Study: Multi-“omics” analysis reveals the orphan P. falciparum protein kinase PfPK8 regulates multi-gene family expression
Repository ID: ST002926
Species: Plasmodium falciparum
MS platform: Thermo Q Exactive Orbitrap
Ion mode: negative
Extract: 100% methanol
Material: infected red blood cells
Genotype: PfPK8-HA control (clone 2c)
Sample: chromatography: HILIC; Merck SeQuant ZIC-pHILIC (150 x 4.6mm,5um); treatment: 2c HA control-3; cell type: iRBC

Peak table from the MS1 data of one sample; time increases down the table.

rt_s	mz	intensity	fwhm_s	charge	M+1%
889	218.103	1.4e5	11	-	-
889	1005.265	1.1e5	6	-	-
889	300.086	6.9e4	7	-	-
890	161.010	1.3e5	6	-	-
890	690.165	9.8e4	6	-	-
891	731.257	4.4e5	8	1	22
891	280.022	3.6e5	11	-	-
891	481.135	2.4e5	9	-	-
891	609.087	2.1e5	12	-	-
891	346.055	1.9e5	14	-	-
891	218.035	1.6e5	10	-	-
891	610.192	1.5e5	7	-	-
891	488.309	1.1e5	15	-	-
891	99.009	8.5e4	6	-	-
891	793.259	7.8e4	6	-	-
891	338.132	7.1e4	6	-	-
891	975.221	6.2e4	6	-	-
892	148.531	4.6e5	10	-	-
892	123.993	2.9e5	12	-	-
892	872.227	2.5e5	10	1	29
892	226.048	2.2e5	9	-	-
892	914.324	1.9e5	7	-	-
892	98.974	1.3e5	12	-	-
892	129.019	1.2e5	16	-	-
892	703.261	9.4e4	9	-	-
892	445.091	8.5e4	6	-	-
892	632.173	6.7e4	11	-	-
892	760.204	5.5e4	6	-	-
893	244.085	5.1e5	6	-	-
893	112.994	2.2e5	8	-	-
893	96.963	1.9e5	11	-	-
893	1055.293	1.4e5	9	-	-
893	112.974	1.1e5	5	-	-
893	199.109	8.9e4	12	-	-
893	449.107	7.5e4	11	-	-
893	369.250	6.5e4	4	-	-
894	689.161	3.5e5	12	-	-
894	205.160	1.5e5	287	-	-
894	411.130	1.1e5	9	-	-
894	244.018	1.1e5	7	-	-
894	1060.393	9.8e4	8	-	-
894	647.065	8.2e4	7	-	-
894	294.157	7.2e4	7	-	-
894	149.033	7.0e4	6	-	-
895	694.260	4.6e5	9	-	-
895	877.326	2.6e5	8	1	40
896	810.237	1.1e5	9	-	-
896	169.098	7.2e4	7	-	-
896	245.103	6.7e4	14	-	-
896	308.072	5.3e4	5	-	-
896	533.176	5.3e4	9	-	-
897	217.083	2.8e5	10	-	-
897	300.132	2.1e5	12	-	-
897	325.125	1.3e5	11	-	-
897	96.978	1.2e5	11	-	-
897	585.074	1.0e5	9	-	-
897	302.147	6.3e4	8	-	-
897	154.052	5.8e4	6	-	-
898	487.306	3.4e5	16	-	-
898	444.104	2.4e5	11	-	-
898	233.078	2.3e5	11	-	-
898	515.328	1.9e5	13	1	28
898	657.263	1.4e5	7	-	-
898	489.303	1.3e5	16	-	-
898	840.329	1.3e5	7	1	21
898	695.265	1.1e5	9	-	-
898	300.048	9.7e4	13	-	-
898	303.049	9.3e4	12	-	-
898	109.041	8.7e4	8	-	-
898	627.171	8.5e4	9	-	-
898	474.197	6.8e4	8	-	-
899	146.059	2.4e5	11	-	-
899	541.204	1.0e5	7	-	-
899	597.398	9.4e4	7	-	-
899	679.245	7.1e4	4	-	-
899	724.272	7.0e4	4	-	-
899	1023.400	5.9e4	4	-	-
899	713.475	5.4e4	11	-	-
900	145.046	4.7e5	9	-	-
900	145.080	1.6e5	5	-	-
900	351.109	1.6e5	10	-	-
900	523.083	8.5e4	7	-	-
900	372.222	7.0e4	9	-	-
900	469.098	5.4e4	9	-	-
900	127.897	5.3e4	12	-	-
900	265.021	5.2e4	9	-	-
901	313.113	2.1e5	7	-	-
901	261.009	1.2e5	12	-	-
901	165.040	6.2e4	17	-	-
901	700.167	6.0e4	7	-	-
902	274.104	4.3e5	12	1	16
902	358.139	2.7e5	8	-	-
902	167.044	2.3e5	11	-	-
902	402.199	2.2e5	12	1	22
902	145.077	2.1e5	9	-	-
902	185.112	1.3e5	90	-	-
902	341.109	9.6e4	14	-	-
902	663.170	7.0e4	6	-	-
902	149.009	6.3e4	19	-	-
903	321.130	2.8e5	11	1	14
903	517.099	1.7e5	9	-	-
903	480.102	9.9e4	8	-	-
903	277.116	8.5e4	7	-	-
903	691.103	5.2e4	5	-	-
903	214.048	5.2e4	12	-	-
904	612.122	1.9e5	10	1	21
904	372.118	1.8e5	10	-	-
904	229.044	8.1e4	10	-	-
904	460.055	5.1e4	7	-	-
905	168.991	3.8e5	12	-	-
905	344.122	1.0e5	11	-	-
905	633.171	9.3e4	9	1	51
905	764.099	8.6e4	7	-	-
905	299.097	5.9e4	7	-	-
905	193.050	5.5e4	5	-	-
905	229.107	4.1e5	11	-	-
905	192.991	2.5e5	12	-	-
905	530.105	1.3e5	17	1	31
905	138.980	9.0e4	14	-	-
905	524.091	8.2e4	9	-	-
905	359.050	8.2e4	7	-	-
905	144.992	6.6e4	15	-	-
905	259.141	5.8e4	10	-	-
906	154.015	1.4e5	13	-	-
906	379.111	1.1e5	8	-	-
906	276.957	8.2e4	11	-	-
906	101.016	6.1e4	5	-	-
907	145.025	4.7e5	10	-	-
907	314.112	2.9e5	16	1	7
907	258.038	2.8e5	13	-	-
907	112.994	2.4e5	18	-	-
907	144.999	2.0e5	13	-	-
907	131.058	1.5e5	12	-	-
907	412.149	1.4e5	14	-	-
907	229.052	1.2e5	13	-	-
907	399.081	1.1e5	7	-	-
907	384.099	9.3e4	13	-	-
907	277.020	8.8e4	9	-	-
907	480.055	8.5e4	7	-	-
907	466.086	8.3e4	8	-	-
907	682.082	8.3e4	9	-	-
907	315.012	7.1e4	9	-	-
907	101.030	7.1e4	11	-	-
907	917.166	6.0e4	9	-	-
907	336.038	5.5e4	9	-	-
907	707.054	5.5e4	6	-	-
907	822.143	5.1e4	6	-	-
907	157.087	5.0e4	16	-	-
908	564.123	1.8e5	9	1	13
908	777.106	1.1e5	11	1	18
908	765.097	7.4e4	10	-	-
908	247.049	7.4e4	10	-	-
908	612.029	7.1e4	8	-	-
908	670.166	6.4e4	15	-	-
908	211.034	6.0e4	16	-	-
909	197.022	3.2e5	11	-	-
909	335.073	2.0e5	10	-	-
909	173.016	1.7e5	13	-	-
909	907.588	1.4e5	17	-	-
909	114.056	1.3e5	60	-	-
909	625.035	1.1e5	9	-	-
909	419.142	1.1e5	11	-	-
909	137.991	9.7e4	7	-	-
909	158.025	5.7e4	4	-	-
909	563.140	5.6e4	6	-	-
909	142.051	5.3e4	26	-	-
910	113.036	4.9e5	14	1	5
910	313.081	3.4e5	13	1	11
910	577.130	3.0e5	11	1	23
910	619.154	2.9e5	11	1	23
910	185.093	2.6e5	16	-	-
910	274.141	2.3e5	14	1	12
910	114.020	2.0e5	14	-	-
910	681.419	2.0e5	18	-	-
910	493.061	1.1e5	12	-	-
910	113.072	7.8e4	12	-	-
910	132.043	7.6e4	9	-	-
910	328.080	7.5e4	16	-	-
910	677.159	7.3e4	11	-	-
910	135.031	6.1e4	8	-	-
911	229.059	4.0e5	12	-	-
911	717.190	2.4e5	10	1	34
911	633.122	1.8e5	10	1	26
911	835.147	1.4e5	9	1	23
911	259.057	1.1e5	9	-	-
911	549.100	1.1e5	12	-	-
911	537.099	9.7e4	10	-	-
911	359.168	6.7e4	12	-	-
911	416.026	6.1e4	6	-	-
911	256.130	5.3e4	10	-	-
911	267.073	5.1e4	9	-	-
912	145.005	3.7e5	13	-	-
912	229.092	1.9e5	9	-	-
912	397.087	1.1e5	9	-	-
912	695.087	9.7e4	10	-	-
912	229.120	8.5e4	16	-	-
912	167.997	7.9e4	11	-	-
912	383.119	7.6e4	11	-	-
912	481.155	7.0e4	10	-	-
912	285.082	6.1e4	13	-	-
913	116.929	9.8e4	6	-	-
913	831.231	7.6e4	10	1	67
913	229.046	5.8e4	8	-	-
914	145.026	4.1e5	9	-	-
914	229.108	3.0e5	7	-	-
914	241.089	2.6e5	13	2	26
914	682.422	1.1e5	17	-	-
914	908.590	9.3e4	15	-	-
914	347.085	6.9e4	10	-	-
914	101.032	6.7e4	9	-	-
914	419.070	5.6e4	8	-	-
915	597.350	4.7e5	17	1	36
915	357.141	1.4e5	13	-	-
915	369.022	8.2e4	17	-	-
915	299.049	5.6e4	13	-	-
916	577.059	6.6e4	8	-	-
917	276.084	1.7e5	13	-	-
917	823.518	1.4e5	17	1	48
917	375.033	1.1e5	8	-	-
917	258.073	7.9e4	14	-	-
917	191.020	6.5e4	18	-	-
918	260.089	2.5e5	15	-	-
918	112.977	2.3e5	17	-	-
918	251.065	1.5e5	17	-	-
918	459.102	1.1e5	9	-	-
918	166.996	1.0e5	15	-	-
919	346.056	2.3e5	11	-	-
919	153.028	1.8e5	17	-	-
919	666.251	8.5e4	15	1	39
919	713.205	6.0e4	9	-	-
919	459.031	5.2e4	12	-	-
920	369.251	6.6e4	15	-	-
921	102.056	4.4e5	12	1	6
921	515.328	2.7e5	10	1	18
921	505.166	1.3e5	11	-	-
921	143.083	1.2e5	18	-	-
922	513.329	4.7e5	15	-	-
922	487.306	4.7e5	9	1	31
922	257.151	1.1e5	23	-	-
922	399.250	1.0e5	26	1	30
922	144.976	8.9e4	11	-	-
922	328.059	7.3e4	9	-	-
922	103.004	7.1e4	16	-	-
922	193.072	6.0e4	20	-	-
922	425.217	5.9e4	11	-	-
923	740.496	3.8e5	12	1	32
923	713.474	2.2e5	8	1	36
923	164.035	2.0e5	58	-	-
923	100.986	1.9e5	17	-	-
923	176.044	1.5e5	8	-	-
923	241.156	1.4e5	15	-	-
923	213.161	1.1e5	21	-	-
923	270.157	7.3e4	14	-	-
923	326.133	6.5e4	8	-	-
923	90.971	6.2e4	18	-	-
923	372.222	5.6e4	22	-	-
923	337.128	5.4e4	10	-	-
924	112.994	1.7e5	10	-	-
924	116.960	8.7e4	13	-	-
924	201.052	5.3e4	10	-	-
924	679.503	5.2e4	15	-	-
925	415.146	9.3e4	16	1	28
925	274.021	5.8e4	4	-	-
926	290.099	3.6e5	10	1	13
926	280.036	2.4e5	13	-	-
926	252.039	2.4e5	5	-	-
926	340.128	1.2e5	7	-	-
926	581.161	8.4e4	6	-	-
926	180.952	7.6e4	7	-	-
926	864.570	6.9e4	35	-	-
927	344.050	4.6e5	10	1	10
927	549.305	3.0e5	6	1	27
927	209.070	3.0e5	12	1	8
927	228.063	2.4e5	14	-	-
927	775.474	1.8e5	11	1	42
927	174.947	1.4e5	10	-	-
927	331.055	1.3e5	6	-	-
927	404.053	1.3e5	8	-	-
927	118.951	1.1e5	8	-	-
927	388.077	1.0e5	6	-	-
927	307.047	7.4e4	15	-	-
927	136.962	6.9e4	6	-	-
927	317.040	6.8e4	6	-	-
927	136.950	6.7e4	7	-	-
927	308.057	6.7e4	13	-	-
927	216.917	6.7e4	6	-	-
927	469.195	5.9e4	4	-	-
927	445.016	5.5e4	7	-	-
928	216.928	4.4e5	16	-	-
928	254.913	3.3e5	6	-	-
928	112.977	1.7e5	7	-	-
928	475.989	1.6e5	7	-	-
928	198.918	9.9e4	6	-	-
928	378.013	9.7e4	6	-	-
928	442.027	9.0e4	7	-	-
928	232.903	8.7e4	6	-	-
928	532.839	7.8e4	4	-	-
928	330.880	7.7e4	6	-	-
928	634.058	7.5e4	5	-	-
928	630.816	6.3e4	5	-	-
928	112.999	5.6e4	5	-	-
928	352.890	5.5e4	3	-	-
928	152.986	5.2e4	16	-	-
929	334.880	3.3e5	8	-	-
929	424.966	2.8e5	7	-	-
929	428.855	1.4e5	8	-	-
929	573.966	1.3e5	6	-	-
929	314.958	9.8e4	5	-	-
929	671.944	8.7e4	6	-	-
929	413.215	7.7e4	10	-	-
930	526.831	1.2e5	7	-	-
930	732.036	8.3e4	5	-	-
930	703.934	6.4e4	10	-	-
930	194.997	6.2e4	12	-	-
930	522.942	5.9e4	6	-	-
931	510.859	4.2e5	13	-	-
931	236.903	1.4e5	9	-	-
931	507.979	1.2e5	12	-	-
931	769.922	6.9e4	5	-	-
932	608.835	2.7e5	12	-	-
932	706.812	1.3e5	11	-	-
932	196.895	1.3e5	8	-	-
932	624.807	1.0e5	8	-	-
932	804.787	1.0e5	9	-	-
932	216.981	7.3e4	17	-	-
932	415.846	6.6e4	13	-	-
933	176.923	2.7e5	4	-	-
933	610.988	1.4e5	14	-	-
933	474.185	1.4e5	14	-	-
933	480.982	1.1e5	11	-	-
933	390.955	1.0e5	15	-	-
933	292.869	9.5e4	8	-	-
933	713.952	8.3e4	11	-	-
933	806.941	8.0e4	12	-	-
933	261.028	7.9e4	14	-	-
933	1016.278	7.6e4	4	-	-
933	432.857	7.5e4	8	-	-
933	572.164	7.4e4	4	-	-
933	177.940	6.4e4	13	-	-
933	806.755	6.1e4	11	-	-
934	318.061	3.9e5	13	-	-
934	194.922	3.3e5	5	-	-
934	194.917	2.1e5	13	-	-
934	96.984	1.2e5	8	-	-
934	909.904	5.7e4	8	-	-
935	435.119	1.6e5	14	-	-
935	605.956	1.4e5	9	-	-
935	708.965	1.2e5	8	-	-
935	298.859	5.7e4	16	-	-
935	811.930	5.3e4	8	-	-
936	840.309	3.1e5	10	-	-
936	889.299	2.9e5	9	-	-
936	312.025	2.4e5	14	-	-
936	517.999	2.1e5	11	-	-
936	742.334	2.1e5	9	-	-
936	490.882	2.1e5	13	-	-
936	794.876	1.8e5	6	-	-
936	843.865	1.8e5	9	-	-
936	938.288	1.8e5	9	-	-
936	513.824	1.2e5	13	-	-
936	514.824	1.1e5	10	-	-
936	904.735	9.5e4	9	-	-
937	237.091	4.8e5	12	1	7
937	178.940	3.9e5	13	-	-
937	513.011	2.5e5	12	-	-
937	978.762	1.8e5	11	-	-
937	210.962	1.5e5	14	-	-
937	615.975	1.4e5	9	-	-
937	686.837	9.3e4	8	-	-
938	880.785	3.6e5	11	-	-
938	142.975	1.9e5	9	-	-
938	360.141	1.8e5	10	-	-
938	933.307	1.3e5	4	-	-
938	941.841	1.3e5	7	-	-
938	892.852	1.2e5	9	-	-
938	1076.741	1.1e5	8	-	-
938	990.828	5.4e4	9	-	-
938	255.219	5.2e4	16	-	-
939	292.958	4.2e5	15	-	-
939	176.953	4.0e5	13	-	-
939	791.321	2.4e5	10	-	-
939	745.887	1.8e5	11	-	-
939	987.273	1.3e5	8	-	-
939	786.341	1.0e5	5	-	-
939	358.126	9.9e4	7	-	-
939	982.293	5.2e4	6	-	-
940	292.888	4.2e5	14	-	-
940	176.920	4.1e5	13	-	-
940	202.012	1.8e5	9	-	-
940	319.054	1.6e5	10	-	-
940	588.859	1.4e5	11	-	-
940	97.974	1.3e5	11	-	-
940	325.184	5.8e4	49	-	-
940	96.957	2.4e5	5	-	-
940	112.995	1.7e5	23	-	-
940	328.968	1.0e5	9	-	-
940	706.352	5.7e4	6	-	-
940	473.188	5.3e4	9	-	-
942	96.960	5.2e5	18	-	-
942	853.320	2.9e5	5	-	-
